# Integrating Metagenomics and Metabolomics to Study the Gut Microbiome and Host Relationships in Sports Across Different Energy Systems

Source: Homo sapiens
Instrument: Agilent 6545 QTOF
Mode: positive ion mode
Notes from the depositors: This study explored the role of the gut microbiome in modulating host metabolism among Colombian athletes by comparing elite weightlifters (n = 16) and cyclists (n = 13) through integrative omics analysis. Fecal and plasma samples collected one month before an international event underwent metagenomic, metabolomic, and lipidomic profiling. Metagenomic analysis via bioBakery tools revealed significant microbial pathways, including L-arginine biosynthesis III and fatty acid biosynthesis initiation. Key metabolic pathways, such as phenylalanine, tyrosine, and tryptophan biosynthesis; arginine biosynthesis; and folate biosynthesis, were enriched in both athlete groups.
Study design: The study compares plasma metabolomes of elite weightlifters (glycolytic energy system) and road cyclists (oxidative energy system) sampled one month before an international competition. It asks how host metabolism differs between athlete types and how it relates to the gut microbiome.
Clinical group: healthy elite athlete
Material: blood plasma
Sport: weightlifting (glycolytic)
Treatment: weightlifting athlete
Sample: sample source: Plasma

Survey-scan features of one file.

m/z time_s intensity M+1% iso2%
101.941 1094 2.3e3 - -
119.086 1094 2.2e3 - -
117.959 1094 2.0e3 - -
184.885 1094 1.3e3 - -
102.947 1095 2.7e3 - -
105.070 1095 1.8e3 - -
92.904 1095 1.7e3 - -
89.906 1095 1.3e3 - -
71.940 1096 7.2e3 - -
80.940 1096 3.7e3 - -
84.938 1096 3.5e3 - -
83.930 1096 2.2e3 - -
299.258 1096 1.8e3 - -
91.931 1096 1.6e3 - -
874.465 1096 1.6e3 - -
110.914 1096 1.4e3 - -
785.702 1096 1.2e3 - -
96.938 1097 3.3e3 - -
410.763 1097 1.4e3 60 -
866.516 1098 1.2e3 - -
117.935 1099 5.4e3 - -
99.925 1099 3.4e3 - -
156.890 1099 1.9e3 - -
75.955 1099 1.8e3 - -
549.416 1100 3.8e3 69 -
98.951 1100 2.9e3 - -
67.935 1100 2.6e3 - -
99.935 1100 1.6e3 - -
568.429 1100 1.4e3 - -
883.437 1101 1.4e3 - -
907.436 1102 1.3e3 66 99
85.955 1102 1.3e3 - -
102.091 1104 2.0e3 - -
302.020 1106 6.4e3 12 -
346.009 1106 2.2e3 - -
174.900 1106 1.3e3 - -
140.951 1107 2.4e3 - -
243.006 1107 1.7e3 - -
98.971 1108 1.4e3 - -
768.555 1108 1.3e3 - -
112.100 1110 1.8e3 - -
86.953 1111 1.2e3 - -
122.054 1112 1.3e3 - -
80.993 1114 1.9e3 - -
100.945 1118 1.4e3 - -
90.903 1129 1.7e3 - -
262.856 1129 1.5e3 - -
141.958 1131 1.3e3 - -
68.983 1131 1.3e3 - -
525.713 1132 1.3e3 - -
451.789 1133 3.1e3 - -
207.875 1133 1.4e3 - -
119.089 1133 1.3e3 - -
347.817 1133 1.2e3 - -
128.951 1134 6.9e3 - -
379.784 1134 1.6e3 - -
471.794 1134 1.4e3 - -
167.917 1134 1.3e3 - -
96.961 1136 2.0e3 - -
424.831 1137 2.7e3 - -
361.794 1137 2.2e3 - -
597.644 1137 1.4e3 - -
409.787 1138 1.6e3 - -
55.943 1138 1.6e3 - -
99.958 1139 6.2e3 - -
130.966 1139 3.9e3 - -
100.954 1139 3.2e3 - -
480.715 1139 2.2e3 26 -
307.800 1139 1.3e3 - -
196.882 1140 2.6e3 - -
89.950 1140 1.8e3 - -
319.794 1140 1.5e3 - -
365.790 1140 1.4e3 - -
88.942 1141 2.3e3 - -
81.947 1141 2.1e3 - -
69.934 1142 2.9e3 - -
177.885 1142 1.3e3 - -
121.063 1142 1.2e3 - -
318.791 1143 7.7e3 - -
178.872 1144 3.8e3 - -
363.789 1145 8.4e3 19 -
454.786 1145 2.5e3 - -
91.948 1145 2.2e3 - -
408.787 1147 7.2e3 - -
131.974 1147 1.2e3 - -
453.826 1148 1.3e3 - -
107.950 1149 2.5e3 - -
83.930 1149 1.7e3 - -
102.013 1149 1.5e3 - -
168.924 1150 1.4e3 - -
88.941 1151 2.3e3 - -
406.791 1151 1.6e3 - -
379.833 1152 1.4e3 - -
217.859 1153 1.9e3 - -
284.807 1153 1.5e3 - -
93.984 1154 2.0e3 - -
296.807 1154 1.5e3 - -
480.717 1157 1.9e3 - -
455.784 1157 1.3e3 - -
79.006 1157 1.3e3 - -
99.967 1159 7.1e3 - -
90.957 1159 3.9e3 - -
90.974 1160 2.3e3 - -
235.870 1161 3.9e3 - -
87.924 1162 7.3e3 - -
87.944 1162 1.9e3 - -
159.854 1162 1.7e3 - -
236.876 1162 1.7e3 - -
178.922 1162 1.5e3 - -
202.874 1162 1.3e3 - -
106.953 1162 1.2e3 - -
316.796 1164 1.8e3 - -
202.872 1164 1.8e3 - -
189.865 1164 1.2e3 - -
161.870 1165 5.5e3 - -
73.962 1165 3.2e3 - -
91.955 1165 2.7e3 - -
180.887 1165 1.9e3 - -
312.802 1165 1.9e3 - -
435.719 1165 1.5e3 - -
195.875 1165 1.4e3 - -
179.880 1166 6.7e3 - -
73.954 1166 3.3e3 - -
122.964 1166 2.1e3 - -
170.867 1166 1.8e3 - -
97.953 1167 8.3e3 - -
334.836 1167 2.7e3 - -
74.953 1167 2.2e3 - -
160.862 1167 1.6e3 - -
177.864 1168 4.6e3 - -
79.942 1168 3.4e3 - -
112.956 1168 2.2e3 - -
100.932 1169 3.5e3 - -
143.859 1169 2.2e3 - -
111.968 1169 2.1e3 - -
480.766 1169 1.9e3 - -
197.890 1169 1.8e3 - -
230.890 1169 1.7e3 - -
74.936 1169 1.6e3 - -
218.867 1170 6.5e3 - -
100.948 1170 4.7e3 - -
118.943 1170 4.6e3 - -
208.883 1170 3.9e3 - -
115.943 1170 3.8e3 - -
103.940 1170 2.1e3 - -
109.944 1170 1.6e3 - -
177.884 1170 1.3e3 - -
509.719 1171 4.8e3 - -
56.942 1171 3.9e3 - -
100.956 1171 3.8e3 - -
105.945 1171 2.4e3 - -
113.974 1171 1.8e3 - -
172.862 1172 7.5e3 - -
73.938 1172 6.7e3 - -
144.867 1172 2.1e3 - -
113.984 1172 1.6e3 - -
71.948 1173 4.0e3 - -
244.867 1173 2.1e3 - -
70.950 1173 1.6e3 - -
324.803 1173 1.3e3 - -
88.952 1175 7.3e3 - -
90.957 1175 5.0e3 - -
206.917 1175 3.4e3 - -
86.937 1175 2.8e3 - -
53.939 1175 1.7e3 - -
74.945 1175 1.6e3 - -
180.887 1175 1.4e3 - -
88.969 1175 1.3e3 - -
188.877 1176 2.0e3 - -
251.810 1176 1.9e3 - -
201.865 1176 1.4e3 - -
102.955 1176 1.3e3 - -
97.932 1177 2.2e3 - -
162.877 1178 4.1e3 - -
82.938 1178 1.7e3 - -
75.974 1178 1.5e3 - -
99.967 1179 7.4e3 - -
97.970 1179 1.3e3 - -
77.039 1181 1.3e3 - -
101.949 1183 1.8e3 - -
170.914 1189 1.6e3 - -
90.957 1191 3.6e3 - -
83.941 1193 1.6e3 - -
81.947 1195 1.8e3 - -
91.948 1198 1.4e3 - -
168.924 1198 1.4e3 - -
170.913 1200 1.5e3 - -
167.918 1201 1.6e3 - -
79.007 1202 1.3e3 - -
122.054 1203 1.8e3 - -
75.974 1212 1.2e3 - -
100.949 1214 1.9e3 - -
69.934 1216 1.5e3 - -
91.955 1224 1.7e3 - -
170.915 1224 1.5e3 - -
107.049 1233 2.4e3 - -
102.013 1234 2.1e3 - -
118.097 1238 1.2e3 - -
453.783 1239 1.6e3 - -
222.113 1241 1.9e3 - -
